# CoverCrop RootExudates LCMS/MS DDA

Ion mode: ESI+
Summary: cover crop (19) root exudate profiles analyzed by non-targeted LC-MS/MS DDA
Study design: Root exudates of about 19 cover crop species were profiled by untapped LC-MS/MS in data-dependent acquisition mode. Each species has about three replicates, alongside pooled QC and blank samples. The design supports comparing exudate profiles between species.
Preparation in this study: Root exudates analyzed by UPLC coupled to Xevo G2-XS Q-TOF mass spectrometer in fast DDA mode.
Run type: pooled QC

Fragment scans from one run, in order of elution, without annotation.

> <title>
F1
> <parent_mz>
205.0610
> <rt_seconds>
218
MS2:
91.0583 | 12%
100.9936 | 13%
103.0529 | 30%
103.0600 | 26%
118.0641 | 17%
120.0791 | 62%
120.0901 | 12%
145.0150 | 12%
159.1041 | 100%
160.1100 | 54%
160.1194 | 44%
173.1213 | 19%
188.1439 | 44%
188.1518 | 14%

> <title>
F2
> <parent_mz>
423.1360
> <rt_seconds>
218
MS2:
96.0499 | 68%
109.0752 | 75%
130.0952 | 60%
160.0817 | 57%
212.0553 | 100%
242.1935 | 57%
259.0879 | 65%
277.2048 | 63%
286.0479 | 68%
303.0403 | 56%
381.1257 | 58%
405.1758 | 68%
405.2773 | 60%
406.1248 | 89%

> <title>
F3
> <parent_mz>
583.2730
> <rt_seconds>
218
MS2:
110.0728 | 100%
166.0733 | 54%
213.1261 | 77%
213.1342 | 75%
260.0782 | 78%
298.0017 | 84%
323.1464 | 56%
335.1226 | 79%
362.0707 | 79%
371.1532 | 90%
426.1931 | 96%
484.3445 | 61%
489.1436 | 56%
538.2192 | 60%

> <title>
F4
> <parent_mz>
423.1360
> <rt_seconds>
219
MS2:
86.0979 | 53%
109.0680 | 41%
187.1087 | 50%
233.0730 | 71%
270.1216 | 59%
277.1047 | 84%
278.0856 | 97%
294.1495 | 59%
302.0820 | 100%
303.0874 | 47%
321.1164 | 80%
335.1159 | 65%
363.1583 | 43%
405.0974 | 45%

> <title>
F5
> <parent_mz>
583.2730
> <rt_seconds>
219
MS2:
110.0715 | 35%
111.0752 | 34%
177.0976 | 44%
213.1240 | 46%
213.1330 | 86%
223.0846 | 55%
235.1179 | 39%
310.1805 | 54%
353.1219 | 37%
371.1322 | 85%
458.2484 | 89%
545.6065 | 100%
556.1937 | 37%
566.3189 | 37%

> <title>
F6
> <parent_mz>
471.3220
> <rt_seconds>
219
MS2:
100.1128 | 24%
114.0914 | 33%
209.1702 | 12%
213.1983 | 13%
227.1763 | 14%
245.1906 | 13%
322.2562 | 18%
340.2606 | 17%
341.2429 | 13%
342.2455 | 12%
358.2720 | 100%
435.3357 | 11%
453.3488 | 71%
454.3442 | 23%

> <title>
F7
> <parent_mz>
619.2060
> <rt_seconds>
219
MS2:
120.0799 | 48%
146.0654 | 25%
175.0746 | 38%
244.0919 | 36%
265.1145 | 36%
320.1126 | 65%
322.2010 | 100%
340.2117 | 28%
439.1677 | 53%
441.1667 | 28%
441.1805 | 39%
457.1643 | 28%
583.3001 | 62%
604.6461 | 24%

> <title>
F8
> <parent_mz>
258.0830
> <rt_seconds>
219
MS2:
84.0807 | 7%
107.0490 | 4%
107.0607 | 2%
134.1060 | 2%
135.0810 | 100%
136.0870 | 5%
144.1001 | 4%
145.0785 | 2%
155.1052 | 2%
167.0785 | 2%
169.0840 | 2%
212.1037 | 15%
212.1125 | 19%
213.1160 | 2%

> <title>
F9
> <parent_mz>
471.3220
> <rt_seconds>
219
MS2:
100.1117 | 11%
114.0910 | 37%
184.0826 | 9%
196.1694 | 15%
213.2010 | 17%
322.2450 | 17%
322.2590 | 10%
323.2436 | 14%
340.2594 | 22%
358.2733 | 100%
435.3459 | 10%
453.3422 | 60%
454.3335 | 22%
454.3590 | 12%

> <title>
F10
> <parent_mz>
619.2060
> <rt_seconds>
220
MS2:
175.0686 | 43%
175.0773 | 29%
244.0925 | 100%
265.1287 | 24%
280.1151 | 57%
303.1415 | 22%
304.1946 | 25%
322.1978 | 43%
322.2121 | 27%
340.2138 | 23%
441.1704 | 31%
486.2489 | 27%
547.2773 | 28%
583.3039 | 25%

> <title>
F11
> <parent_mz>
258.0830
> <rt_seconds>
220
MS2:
84.0861 | 5%
107.0463 | 4%
116.0474 | 2%
135.0812 | 100%
136.0886 | 4%
156.0780 | 2%
194.1041 | 3%
212.1046 | 18%
212.1158 | 12%
213.1048 | 3%
213.1215 | 3%

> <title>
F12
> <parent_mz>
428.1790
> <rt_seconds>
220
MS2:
86.0991 | 6%
104.1055 | 30%
124.0930 | 10%
125.0000 | 5%
135.0822 | 5%
144.0748 | 6%
184.0741 | 100%
184.0867 | 23%
221.1136 | 7%
227.0729 | 6%
369.1693 | 9%
383.1714 | 8%
410.1939 | 7%
428.1765 | 10%

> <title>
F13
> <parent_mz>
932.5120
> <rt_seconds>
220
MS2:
276.1780 | 4%
329.1430 | 5%
476.1943 | 5%
678.3531 | 5%
697.3808 | 4%
714.3771 | 5%
810.4431 | 7%
827.4396 | 8%
827.4645 | 14%
828.4597 | 12%
914.4872 | 7%
914.5223 | 7%
924.3871 | 4%
932.5074 | 100%

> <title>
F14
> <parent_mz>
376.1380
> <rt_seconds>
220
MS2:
85.0346 | 9%
110.0721 | 60%
114.0677 | 17%
120.0609 | 15%
130.0869 | 9%
133.0736 | 10%
136.0757 | 42%
156.0789 | 100%
156.1399 | 9%
193.0955 | 14%
227.0867 | 9%
232.0952 | 9%
249.1861 | 12%
338.6571 | 9%

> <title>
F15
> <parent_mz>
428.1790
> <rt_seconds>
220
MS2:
70.0738 | 20%
104.1075 | 82%
129.0233 | 17%
134.0803 | 17%
136.0899 | 19%
174.0521 | 23%
184.0706 | 61%
184.0782 | 100%
306.1343 | 16%
310.1947 | 16%
370.2561 | 17%
394.1877 | 18%
410.1845 | 26%
428.1823 | 20%

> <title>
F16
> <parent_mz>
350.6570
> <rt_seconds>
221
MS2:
119.0463 | 30%
129.1122 | 31%
135.0657 | 33%
146.0566 | 31%
146.0662 | 44%
154.1284 | 30%
158.0894 | 30%
158.0986 | 29%
159.0750 | 29%
160.1181 | 30%
175.1230 | 42%
180.0464 | 45%
201.1000 | 100%
258.1311 | 35%

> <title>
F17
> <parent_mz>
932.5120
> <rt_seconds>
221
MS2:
159.0645 | 8%
315.1825 | 7%
316.1603 | 5%
329.1465 | 7%
398.2458 | 5%
614.3390 | 8%
664.2762 | 6%
697.3533 | 8%
785.2220 | 5%
827.4608 | 17%
827.4921 | 5%
915.4962 | 8%
923.3175 | 6%
932.5140 | 100%

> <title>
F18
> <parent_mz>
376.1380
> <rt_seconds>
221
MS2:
95.0613 | 23%
110.0719 | 88%
136.0761 | 100%
150.0984 | 21%
156.0724 | 34%
156.0811 | 85%
157.0651 | 28%
203.0885 | 25%
218.0951 | 23%
239.1336 | 22%
312.2088 | 22%
319.1651 | 49%
319.1878 | 23%
320.1791 | 31%

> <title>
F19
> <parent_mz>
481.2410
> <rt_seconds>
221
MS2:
210.1505 | 4%
227.1783 | 23%
228.1778 | 2%
309.2533 | 100%
310.2576 | 16%
327.2658 | 3%

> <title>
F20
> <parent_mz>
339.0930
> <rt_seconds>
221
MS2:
110.0723 | 23%
112.1117 | 12%
118.0696 | 15%
121.0276 | 16%
133.0988 | 12%
137.0903 | 12%
148.0753 | 26%
149.0242 | 100%
156.0759 | 10%
218.0937 | 19%
236.1066 | 17%
237.1395 | 12%
322.2209 | 10%
322.2465 | 13%

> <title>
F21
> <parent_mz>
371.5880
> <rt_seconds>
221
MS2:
110.0726 | 43%
112.0798 | 61%
114.0907 | 100%
114.0966 | 93%
114.1038 | 40%
128.0683 | 33%
135.0827 | 50%
136.0746 | 35%
170.0244 | 31%
200.1189 | 33%
263.0639 | 32%
314.1713 | 57%
320.1021 | 31%
354.1593 | 33%

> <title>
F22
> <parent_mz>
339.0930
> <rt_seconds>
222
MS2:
88.0475 | 25%
110.0740 | 27%
111.0760 | 12%
121.0287 | 19%
123.0818 | 10%
125.1140 | 13%
148.0777 | 13%
149.0231 | 100%
149.0296 | 43%
150.0234 | 10%
156.0769 | 11%
167.0646 | 11%
219.1263 | 13%
258.1446 | 11%

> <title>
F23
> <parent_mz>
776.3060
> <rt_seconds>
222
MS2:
156.0745 | 4%
156.0835 | 4%
376.1573 | 3%
529.1794 | 5%
626.2524 | 5%
644.2478 | 100%
645.2480 | 29%
645.2713 | 9%
687.2504 | 3%
704.2858 | 34%
705.2916 | 10%
716.2787 | 72%
717.2825 | 22%
776.3059 | 7%

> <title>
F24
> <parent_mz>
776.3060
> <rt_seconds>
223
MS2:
156.0773 | 8%
376.1555 | 3%
644.2503 | 100%
645.2507 | 25%
704.2819 | 43%
705.2872 | 15%
716.2809 | 65%
717.2819 | 24%
728.3559 | 5%
776.3077 | 4%

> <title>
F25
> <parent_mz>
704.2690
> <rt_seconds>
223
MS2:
110.0745 | 2%
156.0776 | 11%
376.1662 | 5%
626.2354 | 4%
644.2463 | 100%
645.2504 | 31%

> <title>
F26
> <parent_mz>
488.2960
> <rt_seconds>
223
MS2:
173.1315 | 32%
173.1384 | 15%
175.1205 | 100%
201.1226 | 53%
271.1800 | 91%
272.1745 | 12%
297.0328 | 12%
297.1223 | 12%
314.1858 | 11%
314.2274 | 18%
326.1170 | 13%
367.1569 | 13%
426.1750 | 13%
471.2988 | 23%

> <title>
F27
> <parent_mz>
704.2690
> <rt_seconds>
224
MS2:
110.0781 | 4%
156.0775 | 15%
374.1212 | 3%
376.1667 | 4%
377.1789 | 3%
403.1924 | 3%
534.6744 | 4%
556.6099 | 4%
616.2463 | 3%
625.2397 | 3%
627.2337 | 3%
644.2472 | 100%
645.2533 | 32%
704.2724 | 24%

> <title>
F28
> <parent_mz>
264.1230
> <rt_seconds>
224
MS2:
91.0590 | 7%
104.0478 | 7%
132.0475 | 100%
133.0486 | 15%
133.0604 | 13%
136.0797 | 10%
138.0250 | 7%
138.0977 | 7%
158.0982 | 12%
166.0624 | 11%
175.1365 | 9%
194.0687 | 8%
216.1388 | 8%
246.1636 | 16%

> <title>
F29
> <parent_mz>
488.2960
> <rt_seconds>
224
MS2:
86.0984 | 10%
116.0706 | 10%
156.1181 | 17%
158.0925 | 15%
173.1295 | 49%
175.1198 | 100%
194.1189 | 10%
201.1219 | 39%
201.1329 | 37%
227.1712 | 16%
271.1783 | 77%
318.6864 | 9%
458.3199 | 18%
471.2945 | 15%

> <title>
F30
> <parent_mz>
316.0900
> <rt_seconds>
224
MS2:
79.0568 | 46%
107.0499 | 53%
119.0501 | 52%
121.0287 | 50%
123.0452 | 97%
135.0449 | 76%
136.0789 | 93%
147.0428 | 47%
187.0763 | 75%
201.0957 | 62%
229.0855 | 100%
229.0960 | 55%
275.0905 | 56%
275.1084 | 45%

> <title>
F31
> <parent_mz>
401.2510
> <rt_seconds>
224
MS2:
84.0507 | 11%
86.0986 | 27%
110.0710 | 17%
110.0786 | 16%
116.0683 | 17%
154.1229 | 13%
158.0930 | 15%
158.1050 | 12%
175.1206 | 100%
199.1850 | 40%
213.0515 | 13%
217.1297 | 11%
268.1276 | 16%
271.1831 | 14%

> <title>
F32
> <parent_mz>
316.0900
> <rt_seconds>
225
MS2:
119.0498 | 24%
121.0289 | 35%
121.0362 | 24%
123.0475 | 29%
135.0443 | 17%
136.0807 | 26%
147.0459 | 18%
159.0799 | 27%
161.0977 | 24%
187.0786 | 82%
201.0918 | 29%
229.0889 | 100%
260.0750 | 17%
275.0927 | 37%

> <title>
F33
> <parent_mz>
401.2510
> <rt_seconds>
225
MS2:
86.1003 | 17%
158.0927 | 12%
174.1483 | 10%
175.1200 | 100%
199.1808 | 38%
227.1812 | 11%
231.0712 | 10%
241.1384 | 11%
271.1804 | 12%
341.1832 | 13%
358.2188 | 10%
366.2394 | 9%
367.2678 | 10%
385.2376 | 11%

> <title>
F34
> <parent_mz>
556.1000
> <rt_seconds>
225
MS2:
183.1121 | 3%
331.0998 | 4%
496.2282 | 2%
512.1293 | 100%
513.1306 | 14%
513.1473 | 5%

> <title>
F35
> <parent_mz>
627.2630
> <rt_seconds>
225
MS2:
200.0703 | 32%
217.0983 | 50%
247.1098 | 20%
283.1334 | 21%
345.1605 | 27%
376.1484 | 100%
377.1548 | 20%
393.1799 | 41%
419.1551 | 27%
476.1811 | 30%
491.1905 | 20%
508.2244 | 48%
592.2392 | 26%
611.2640 | 21%

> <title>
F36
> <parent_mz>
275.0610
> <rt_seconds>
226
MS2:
107.0523 | 11%
121.0290 | 37%
121.0373 | 15%
144.0567 | 18%
145.0737 | 11%
159.0826 | 30%
161.0935 | 11%
187.0788 | 100%
201.0914 | 11%
214.0702 | 17%
229.0845 | 13%
259.0684 | 11%
260.0653 | 26%
260.0768 | 15%

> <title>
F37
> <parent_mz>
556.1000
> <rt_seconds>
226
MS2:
143.1272 | 2%
167.0475 | 4%
183.1106 | 3%
214.1690 | 2%
331.0978 | 5%
340.2542 | 3%
363.1742 | 2%
417.1273 | 2%
476.1508 | 3%
512.1298 | 100%
512.1481 | 23%
513.1390 | 23%
538.2170 | 3%
538.4072 | 2%

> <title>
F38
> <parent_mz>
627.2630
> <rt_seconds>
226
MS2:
120.0680 | 33%
120.0912 | 37%
136.0768 | 30%
217.0981 | 100%
283.1304 | 26%
286.1173 | 36%
376.1443 | 39%
376.1561 | 58%
391.1642 | 24%
393.1793 | 47%
508.2186 | 31%
512.2495 | 28%
609.2733 | 31%
610.2805 | 26%

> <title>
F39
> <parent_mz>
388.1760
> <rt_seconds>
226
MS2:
70.0712 | 4%
84.0841 | 9%
135.0263 | 4%
135.0336 | 15%
144.1030 | 16%
148.0781 | 6%
152.0558 | 100%
152.0629 | 40%
153.0695 | 5%
164.1042 | 4%
174.1495 | 4%
180.0211 | 14%
216.0975 | 4%
345.1547 | 4%

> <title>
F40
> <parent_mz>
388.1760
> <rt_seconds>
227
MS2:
84.0814 | 8%
105.0359 | 5%
135.0311 | 16%
144.1021 | 13%
148.0663 | 5%
148.0794 | 3%
152.0570 | 100%
153.0599 | 7%
156.1400 | 3%
177.0859 | 2%
196.1470 | 2%
199.0979 | 5%
286.1950 | 3%
328.1902 | 6%

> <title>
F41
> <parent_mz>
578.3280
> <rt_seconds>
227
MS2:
110.0707 | 58%
110.0781 | 48%
153.0807 | 43%
156.0730 | 34%
173.1337 | 47%
273.0225 | 44%
337.1000 | 39%
363.0867 | 59%
393.1043 | 100%
402.1455 | 40%
419.2437 | 49%
441.1186 | 79%
495.1413 | 39%
535.2535 | 34%

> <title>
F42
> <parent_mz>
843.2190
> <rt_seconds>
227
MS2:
287.0542 | 7%
287.0677 | 5%
535.1102 | 74%
536.1141 | 16%
697.1616 | 100%
698.1688 | 28%
843.2161 | 3%

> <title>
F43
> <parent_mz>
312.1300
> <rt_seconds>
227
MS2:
86.1043 | 3%
93.0701 | 4%
112.1118 | 5%
119.0522 | 5%
164.1091 | 3%
172.0757 | 10%
172.0836 | 4%
180.1023 | 3%
180.1504 | 4%
230.0800 | 100%
230.0909 | 35%
231.0848 | 19%
231.1224 | 6%
235.0966 | 5%

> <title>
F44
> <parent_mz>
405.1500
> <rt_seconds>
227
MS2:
67.0568 | 59%
120.0825 | 59%
121.0665 | 57%
123.0807 | 100%
126.0661 | 84%
133.9754 | 58%
174.1508 | 75%
177.0910 | 63%
177.1319 | 59%
208.0449 | 58%
229.0450 | 83%
236.1485 | 97%
326.0809 | 65%
328.2021 | 59%

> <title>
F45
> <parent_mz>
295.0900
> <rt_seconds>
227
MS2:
103.0581 | 19%
107.0907 | 18%
109.0661 | 19%
119.0859 | 19%
120.0805 | 100%
126.0991 | 17%
132.0544 | 15%
158.1197 | 15%
175.1022 | 15%
189.1312 | 15%
191.0770 | 27%
195.0853 | 15%
205.0564 | 49%
230.1655 | 19%

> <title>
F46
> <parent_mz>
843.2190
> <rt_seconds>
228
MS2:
287.0553 | 10%
535.1082 | 84%
536.1154 | 13%
649.3066 | 2%
697.1608 | 100%
698.1669 | 33%
699.1758 | 2%
843.2197 | 6%

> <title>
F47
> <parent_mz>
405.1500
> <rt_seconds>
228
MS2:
97.0645 | 30%
116.1180 | 42%
135.0758 | 28%
136.0764 | 39%
137.0853 | 40%
139.0823 | 34%
195.0747 | 31%
202.0781 | 26%
262.1617 | 28%
271.1638 | 26%
291.2179 | 34%
304.1967 | 57%
305.1558 | 100%
388.2298 | 30%

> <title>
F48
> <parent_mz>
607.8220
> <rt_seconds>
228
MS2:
84.0445 | 18%
86.1023 | 16%
101.0730 | 17%
130.0521 | 94%
147.0763 | 100%
201.0850 | 19%
218.1141 | 83%
219.1222 | 16%
242.1579 | 13%
331.1982 | 17%
375.2120 | 15%
402.2100 | 15%
434.2498 | 34%
590.2601 | 17%

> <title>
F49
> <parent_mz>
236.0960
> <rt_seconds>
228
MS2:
96.0833 | 18%
105.0710 | 19%
108.0458 | 46%
134.1056 | 27%
136.0386 | 26%
149.1185 | 20%
160.0755 | 36%
163.1240 | 21%
172.1062 | 17%
172.1118 | 36%
173.0949 | 20%
190.1239 | 100%
190.1310 | 44%
220.1421 | 19%

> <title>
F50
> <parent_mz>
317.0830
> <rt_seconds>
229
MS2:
83.0897 | 14%
109.0642 | 17%
143.0641 | 14%
170.0446 | 100%
177.0640 | 19%
179.1009 | 15%
180.1285 | 16%
183.1259 | 19%
189.1157 | 16%
203.1641 | 33%
203.1773 | 20%
275.1107 | 21%
282.1904 | 18%
287.1548 | 15%

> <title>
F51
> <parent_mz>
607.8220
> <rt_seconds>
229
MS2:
84.0488 | 10%
129.0671 | 9%
130.0516 | 58%
147.0761 | 100%
201.0905 | 11%
218.1153 | 52%
227.1788 | 8%
345.1566 | 10%
371.2344 | 8%
384.1846 | 9%
433.7526 | 9%
438.1852 | 10%
483.2953 | 12%
512.2566 | 9%

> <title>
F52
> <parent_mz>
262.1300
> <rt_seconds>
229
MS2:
86.1009 | 22%
100.0770 | 25%
104.1146 | 34%
117.0660 | 20%
122.0615 | 20%
124.9991 | 28%
134.0940 | 19%
137.1264 | 19%
147.1081 | 32%
162.0964 | 28%
165.1011 | 24%
180.1060 | 100%
217.0541 | 18%
217.0991 | 19%

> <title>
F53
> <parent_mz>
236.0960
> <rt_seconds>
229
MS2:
96.0830 | 20%
108.0439 | 23%
117.0603 | 19%
123.0694 | 16%
132.0824 | 17%
134.1074 | 23%
135.0829 | 28%
145.1024 | 16%
149.0950 | 18%
160.0756 | 21%
175.1265 | 22%
190.1228 | 100%
191.1266 | 25%
219.0850 | 16%

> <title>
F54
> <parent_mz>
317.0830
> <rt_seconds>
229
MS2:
105.0763 | 19%
106.0668 | 19%
146.0646 | 22%
170.0425 | 100%
173.1165 | 25%
190.0562 | 21%
203.1701 | 19%
229.1604 | 24%
236.1288 | 54%
260.0846 | 22%
272.0869 | 18%
272.1353 | 19%
272.1836 | 19%
299.1812 | 29%

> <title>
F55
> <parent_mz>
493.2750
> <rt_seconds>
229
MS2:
207.0667 | 3%
242.0953 | 3%
363.1878 | 2%
379.2684 | 100%
380.2664 | 9%
380.2828 | 6%

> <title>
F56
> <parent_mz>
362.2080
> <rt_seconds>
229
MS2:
91.0611 | 35%
99.0577 | 33%
110.0760 | 42%
116.0566 | 33%
120.0826 | 40%
130.0706 | 100%
151.1020 | 44%
152.0724 | 33%
162.0631 | 40%
192.0745 | 64%
209.0976 | 57%
271.1095 | 40%
280.1938 | 41%
320.1286 | 31%

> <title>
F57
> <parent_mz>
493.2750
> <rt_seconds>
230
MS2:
156.0769 | 6%
201.0720 | 3%
202.0654 | 3%
228.1238 | 2%
272.0946 | 3%
286.1727 | 3%
286.1873 | 4%
288.1467 | 3%
307.1400 | 3%
320.1252 | 2%
379.2684 | 100%
380.2637 | 8%
380.2792 | 10%
433.2094 | 4%

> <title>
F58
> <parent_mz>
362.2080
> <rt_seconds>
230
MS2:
81.0706 | 79%
84.0501 | 46%
91.0580 | 48%
128.0743 | 48%
130.0667 | 57%
136.0718 | 44%
138.0569 | 58%
156.1371 | 47%
178.1277 | 71%
263.1292 | 49%
273.1642 | 66%
326.2083 | 54%
345.1783 | 56%
362.2026 | 100%

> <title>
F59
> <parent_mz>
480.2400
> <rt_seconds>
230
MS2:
98.1005 | 30%
120.0817 | 48%
175.1633 | 35%
177.0897 | 26%
250.1500 | 22%
305.1518 | 41%
326.1443 | 24%
348.1865 | 25%
352.2256 | 30%
359.0365 | 38%
366.2571 | 38%
436.2487 | 25%
466.1557 | 30%
480.2406 | 100%

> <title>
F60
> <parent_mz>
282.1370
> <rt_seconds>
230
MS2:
131.1036 | 9%
162.1266 | 37%
178.0856 | 10%
190.1234 | 11%
190.1358 | 10%
192.1007 | 11%
200.1486 | 10%
218.1534 | 19%
236.1664 | 100%
237.1716 | 14%
246.1493 | 17%
264.1627 | 50%
265.1422 | 23%
265.1662 | 13%
